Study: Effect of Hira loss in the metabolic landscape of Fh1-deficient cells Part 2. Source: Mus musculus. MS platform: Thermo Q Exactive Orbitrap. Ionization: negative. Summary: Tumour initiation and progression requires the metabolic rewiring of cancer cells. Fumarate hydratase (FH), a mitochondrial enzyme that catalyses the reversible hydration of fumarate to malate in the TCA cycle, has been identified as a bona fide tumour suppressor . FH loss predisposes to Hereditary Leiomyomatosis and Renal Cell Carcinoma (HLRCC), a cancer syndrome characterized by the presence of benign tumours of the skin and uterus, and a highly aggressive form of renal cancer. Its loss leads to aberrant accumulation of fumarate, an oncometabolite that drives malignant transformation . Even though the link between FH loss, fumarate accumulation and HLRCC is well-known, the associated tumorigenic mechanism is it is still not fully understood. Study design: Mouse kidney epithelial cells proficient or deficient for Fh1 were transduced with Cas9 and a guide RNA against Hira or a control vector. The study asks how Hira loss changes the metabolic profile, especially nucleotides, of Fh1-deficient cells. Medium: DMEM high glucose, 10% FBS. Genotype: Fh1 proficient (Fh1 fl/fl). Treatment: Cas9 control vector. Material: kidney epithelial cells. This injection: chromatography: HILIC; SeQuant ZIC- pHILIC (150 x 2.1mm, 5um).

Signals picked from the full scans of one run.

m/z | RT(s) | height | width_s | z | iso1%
481.978 | 845 | 2.8e6 | 22 | 1 | 9
101.061 | 848 | 7.4e6 | 39 | - | -
143.108 | 848 | 2.2e6 | 422 | - | -
93.035 | 848 | 1.8e6 | 9 | - | -
191.020 | 851 | 2.1e7 | 81 | 1 | 6
93.035 | 862 | 1.6e6 | 13 | - | -
579.028 | 864 | 8.3e6 | 10 | 1 | 17
87.045 | 864 | 1.3e6 | 50 | - | -
93.035 | 871 | 1.7e6 | 25 | - | -
121.030 | 871 | 1.1e6 | 84 | - | -
101.061 | 874 | 7.1e6 | 6 | - | -
338.989 | 874 | 1.2e6 | 70 | - | -
91.022 | 893 | 2.7e6 | 9 | - | -
93.035 | 893 | 1.7e6 | 9 | - | -
96.970 | 895 | 4.3e6 | 44 | - | -
87.045 | 895 | 1.2e6 | 9 | - | -
116.929 | 899 | 1.8e6 | 112 | - | -
194.906 | 899 | 1.0e6 | 103 | - | -
87.045 | 906 | 1.3e6 | 32 | - | -
93.035 | 909 | 1.7e6 | 29 | - | -
145.098 | 916 | 2.3e6 | 11 | 1 | 7
237.125 | 917 | 1.0e6 | 301 | 1 | 15
91.022 | 927 | 2.7e6 | 9 | - | -
121.030 | 927 | 1.1e6 | 163 | - | -
93.035 | 930 | 1.6e6 | 20 | - | -
173.104 | 940 | 5.8e6 | 13 | 1 | 6
91.022 | 941 | 2.7e6 | 25 | - | -
93.035 | 950 | 1.6e6 | 10 | - | -
93.035 | 968 | 1.7e6 | 34 | - | -
128.035 | 968 | 1.3e6 | 106 | - | -
101.061 | 977 | 6.9e6 | 28 | - | -
101.061 | 990 | 7.0e6 | 33 | - | -
91.022 | 1008 | 2.6e6 | 18 | - | -
93.035 | 1009 | 1.6e6 | 41 | - | -
87.045 | 1011 | 1.2e6 | 105 | - | -
96.970 | 1026 | 2.0e6 | 17 | - | -
101.061 | 1027 | 6.7e6 | 20 | - | -
91.022 | 1027 | 2.6e6 | 9 | - | -
96.970 | 1044 | 1.8e6 | 13 | - | -
91.022 | 1050 | 2.6e6 | 32 | - | -
121.030 | 1056 | 9.6e5 | 11 | - | -
93.035 | 1059 | 1.5e6 | 19 | - | -
100.986 | 1061 | 5.4e6 | 4 | - | -
96.988 | 1065 | 1.0e6 | 4 | - | -
80.012 | 1068 | 6.4e6 | 6 | - | -
124.002 | 1070 | 1.9e6 | 7 | - | -
171.960 | 1073 | 5.6e6 | 15 | - | -
277.925 | 1073 | 5.0e6 | 12 | 1 | 3
270.943 | 1073 | 3.8e6 | 17 | 1 | 3
343.897 | 1073 | 2.9e6 | 14 | - | -
310.935 | 1073 | 2.8e6 | 15 | - | -
256.927 | 1073 | 2.5e6 | 15 | - | -
190.955 | 1073 | 2.1e6 | 17 | - | -
296.919 | 1073 | 2.0e6 | 15 | - | -
362.892 | 1073 | 1.7e6 | 15 | - | -
164.978 | 1073 | 1.5e6 | 19 | - | -
613.299 | 1073 | 1.2e6 | 11 | - | -
468.856 | 1073 | 1.1e6 | 10 | - | -
449.861 | 1073 | 1.1e6 | 12 | - | -
182.989 | 1073 | 1.0e6 | 20 | - | -
237.932 | 1073 | 1.0e6 | 14 | - | -
228.932 | 1074 | 1.5e8 | 17 | 1 | 2
400.868 | 1074 | 1.1e8 | 15 | 1 | 5
334.897 | 1074 | 9.3e7 | 15 | 1 | 3
294.904 | 1074 | 9.2e7 | 15 | 1 | 3
188.939 | 1074 | 7.5e7 | 19 | 1 | 2
166.957 | 1074 | 5.1e7 | 19 | 1 | 3
122.968 | 1074 | 4.6e7 | 19 | - | -
367.882 | 1074 | 2.7e7 | 14 | - | -
612.797 | 1074 | 2.6e7 | 12 | 1 | 9
546.825 | 1074 | 1.3e7 | 14 | 1 | 7
484.851 | 1074 | 8.6e6 | 15 | 1 | 7
140.978 | 1074 | 8.4e6 | 19 | - | -
718.762 | 1074 | 7.4e6 | 12 | 1 | 10
559.815 | 1074 | 6.4e6 | 11 | - | -
378.886 | 1074 | 3.8e6 | 16 | 1 | 8
632.792 | 1074 | 3.5e6 | 11 | 1 | 10
348.388 | 1074 | 3.0e6 | 12 | 2 | 43
145.984 | 1074 | 3.0e6 | 17 | - | -
652.790 | 1074 | 2.9e6 | 12 | 1 | 12
738.758 | 1074 | 2.6e6 | 11 | 1 | 14
376.907 | 1074 | 2.4e6 | 15 | 1 | 4
389.878 | 1074 | 1.6e6 | 11 | - | -
482.872 | 1074 | 1.4e6 | 12 | - | -
802.744 | 1074 | 1.3e6 | 11 | - | -
877.709 | 1074 | 1.1e6 | 10 | - | -
601.806 | 1074 | 1.1e6 | 12 | - | -
643.798 | 1074 | 9.9e5 | 9 | - | -
162.960 | 1075 | 1.3e8 | 19 | 1 | 1
100.986 | 1075 | 6.4e7 | 11 | 1 | 1
440.861 | 1075 | 3.3e7 | 15 | 1 | 5
347.886 | 1075 | 3.2e7 | 12 | 1 | 4
268.925 | 1075 | 2.7e7 | 16 | 1 | 3
506.833 | 1075 | 2.5e7 | 15 | 1 | 7
184.968 | 1075 | 2.4e7 | 20 | 1 | 3
144.975 | 1075 | 2.2e7 | 16 | 1 | 3
824.727 | 1075 | 1.5e7 | 12 | 1 | 11
206.950 | 1075 | 1.4e7 | 17 | 1 | 2
272.922 | 1075 | 1.4e7 | 16 | 1 | 4
312.915 | 1075 | 1.4e7 | 15 | 1 | 4
80.012 | 1075 | 8.6e6 | 16 | 1 | 3
665.780 | 1075 | 4.6e6 | 12 | 1 | 14
202.953 | 1075 | 3.4e6 | 17 | - | -
314.900 | 1075 | 3.4e6 | 12 | 1 | 5
96.988 | 1075 | 3.2e6 | 12 | - | -
579.810 | 1075 | 3.0e6 | 11 | - | -
401.370 | 1075 | 2.9e6 | 12 | - | -
356.905 | 1075 | 2.7e6 | 16 | 1 | 4
368.384 | 1075 | 2.5e6 | 12 | 2 | 52
453.851 | 1075 | 2.3e6 | 12 | - | -
590.815 | 1075 | 1.9e6 | 14 | 1 | 8
416.900 | 1075 | 1.9e6 | 15 | - | -
791.740 | 1075 | 1.8e6 | 10 | 1 | 9
526.827 | 1075 | 1.3e6 | 12 | - | -
560.317 | 1075 | 1.0e6 | 11 | 2 | 54
204.971 | 1076 | 3.3e6 | 17 | - | -
685.775 | 1076 | 2.8e6 | 12 | 1 | 10
771.744 | 1076 | 2.6e6 | 11 | 1 | 21
246.943 | 1076 | 1.3e6 | 16 | - | -
402.884 | 1076 | 1.3e6 | 15 | - | -
844.723 | 1076 | 1.2e6 | 11 | - | -
758.753 | 1076 | 1.0e6 | 12 | - | -
408.856 | 1084 | 2.2e6 | 6 | - | -
355.873 | 1084 | 1.6e6 | 8 | - | -
628.772 | 1084 | 1.6e6 | 6 | - | -
375.870 | 1084 | 1.3e6 | 5 | - | -
562.800 | 1084 | 1.2e6 | 6 | - | -
350.871 | 1085 | 8.7e6 | 6 | 1 | 3
416.843 | 1085 | 8.0e6 | 8 | 1 | 5
456.835 | 1085 | 3.2e6 | 6 | - | -
522.807 | 1085 | 2.6e6 | 6 | 1 | 8
93.035 | 1085 | 1.7e6 | 30 | - | -
500.825 | 1085 | 1.0e6 | 6 | - | -
244.906 | 1086 | 1.9e7 | 8 | 1 | 2
310.878 | 1086 | 1.2e7 | 8 | 1 | 4
288.896 | 1086 | 2.2e6 | 9 | - | -
538.781 | 1086 | 1.3e6 | 5 | - | -
472.809 | 1086 | 1.3e6 | 6 | - | -
204.913 | 1088 | 2.4e7 | 9 | 1 | 2
178.934 | 1088 | 9.9e6 | 9 | 1 | 2
366.844 | 1088 | 4.3e6 | 6 | 1 | 3
432.816 | 1088 | 3.8e6 | 6 | - | -
118.958 | 1088 | 1.4e6 | 5 | - | -
326.852 | 1089 | 7.5e6 | 8 | 1 | 4
448.790 | 1089 | 2.5e6 | 6 | 1 | 7
182.931 | 1090 | 1.3e7 | 13 | 1 | 3
260.880 | 1090 | 1.2e7 | 9 | 1 | 2
138.942 | 1090 | 8.4e6 | 13 | 1 | 1
342.826 | 1090 | 5.4e6 | 10 | 1 | 4
200.942 | 1090 | 3.3e6 | 13 | - | -
382.819 | 1090 | 2.7e6 | 8 | 1 | 5
304.870 | 1090 | 2.6e6 | 9 | - | -
464.764 | 1090 | 1.7e6 | 7 | - | -
156.952 | 1090 | 9.7e5 | 13 | - | -
220.887 | 1091 | 2.3e7 | 11 | 1 | 2
320.844 | 1091 | 3.3e6 | 10 | 1 | 4
398.792 | 1091 | 1.7e6 | 9 | - | -
194.908 | 1091 | 1.5e6 | 11 | - | -
282.888 | 1091 | 1.3e6 | 11 | - | -
480.738 | 1091 | 1.2e6 | 8 | - | -
404.826 | 1091 | 1.1e6 | 9 | - | -
116.960 | 1093 | 2.9e7 | 15 | 1 | 1
160.949 | 1093 | 1.6e7 | 14 | 1 | 2
139.976 | 1093 | 1.2e7 | 14 | - | -
198.905 | 1093 | 8.7e6 | 10 | 1 | 2
95.986 | 1093 | 7.2e6 | 14 | 1 | 2
276.854 | 1093 | 6.7e6 | 10 | 1 | 3
72.970 | 1093 | 4.2e6 | 15 | - | -
154.915 | 1093 | 3.2e6 | 10 | - | -
358.800 | 1093 | 2.9e6 | 9 | 1 | 5
420.800 | 1093 | 1.5e6 | 9 | - | -
216.916 | 1093 | 1.1e6 | 13 | - | -
260.906 | 1093 | 1.1e6 | 10 | - | -
236.861 | 1094 | 1.3e7 | 10 | 1 | 2
336.818 | 1094 | 2.4e6 | 10 | 1 | 3
292.828 | 1094 | 1.7e6 | 9 | - | -
298.862 | 1094 | 1.4e6 | 10 | - | -
87.045 | 1094 | 1.3e6 | 52 | - | -
91.022 | 1095 | 2.7e6 | 54 | - | -
101.061 | 1099 | 6.8e6 | 42 | - | -
115.077 | 1099 | 2.4e6 | 16 | - | -
228.932 | 1107 | 1.1e6 | 5 | - | -
93.035 | 1110 | 1.6e6 | 60 | - | -
91.022 | 1119 | 2.6e6 | 21 | - | -
101.061 | 1122 | 6.7e6 | 12 | - | -
87.045 | 1122 | 1.2e6 | 57 | - | -
101.061 | 1144 | 6.5e6 | 10 | - | -
91.022 | 1145 | 2.6e6 | 29 | - | -
101.061 | 1162 | 6.6e6 | 23 | - | -
96.970 | 1163 | 1.2e6 | 224 | - | -
101.061 | 1172 | 6.1e6 | 5 | - | -
121.030 | 1173 | 1.0e6 | 271 | - | -
87.045 | 1176 | 1.1e6 | 33 | - | -
91.022 | 1179 | 2.6e6 | 21 | - | -
93.035 | 1184 | 1.5e6 | 47 | - | -
91.022 | 1194 | 2.5e6 | 18 | - | -
87.045 | 1211 | 1.1e6 | 20 | - | -
91.022 | 1220 | 2.6e6 | 28 | - | -
87.045 | 1220 | 1.2e6 | 51 | - | -
93.035 | 1221 | 1.6e6 | 8 | - | -
